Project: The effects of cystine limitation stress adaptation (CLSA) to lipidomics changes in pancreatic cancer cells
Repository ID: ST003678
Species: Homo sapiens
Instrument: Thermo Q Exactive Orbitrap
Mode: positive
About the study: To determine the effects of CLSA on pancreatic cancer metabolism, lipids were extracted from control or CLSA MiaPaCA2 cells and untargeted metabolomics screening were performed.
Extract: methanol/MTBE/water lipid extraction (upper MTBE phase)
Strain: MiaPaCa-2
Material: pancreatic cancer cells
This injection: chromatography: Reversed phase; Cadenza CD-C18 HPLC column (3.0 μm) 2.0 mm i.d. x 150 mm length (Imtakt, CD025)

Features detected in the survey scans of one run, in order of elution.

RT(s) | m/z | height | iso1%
6 | 144.1747 | 4.2e6 | -
6 | 167.1544 | 1.3e6 | -
33 | 194.1541 | 5.0e5 | -
33 | 358.2952 | 4.1e5 | -
35 | 378.3002 | 3.4e5 | -
35 | 486.3428 | 3.4e5 | -
40 | 258.1337 | 3.4e5 | -
45 | 248.1857 | 4.3e5 | -
57 | 158.1904 | 2.9e6 | -
62 | 168.1384 | 3.8e5 | -
62 | 317.2519 | 3.3e5 | -
69 | 144.1748 | 4.8e6 | -
72 | 419.3159 | 3.8e5 | -
75 | 516.3533 | 3.4e5 | -
82 | 144.1748 | 4.6e6 | -
82 | 472.2909 | 4.6e5 | -
82 | 465.3257 | 4.5e5 | -
82 | 327.1416 | 3.3e5 | -
84 | 351.2571 | 3.9e5 | -
89 | 337.2052 | 3.4e5 | -
97 | 422.3117 | 3.8e5 | -
109 | 423.2755 | 1.4e6 | -
112 | 476.3069 | 5.9e6 | -
112 | 188.1759 | 5.6e6 | -
112 | 239.1490 | 5.5e6 | -
112 | 272.1857 | 4.9e6 | -
112 | 157.1701 | 4.8e6 | -
112 | 266.1655 | 4.8e6 | -
112 | 520.3333 | 4.4e6 | -
112 | 599.3909 | 3.7e6 | -
112 | 204.1232 | 3.5e6 | -
112 | 314.0919 | 3.1e6 | -
112 | 383.1677 | 2.8e6 | -
112 | 216.1960 | 2.4e6 | -
112 | 327.1415 | 2.1e6 | -
112 | 361.2122 | 1.6e6 | -
112 | 367.1729 | 1.5e6 | -
112 | 158.1541 | 1.5e6 | -
112 | 189.1349 | 1.5e6 | -
112 | 379.2495 | 1.3e6 | -
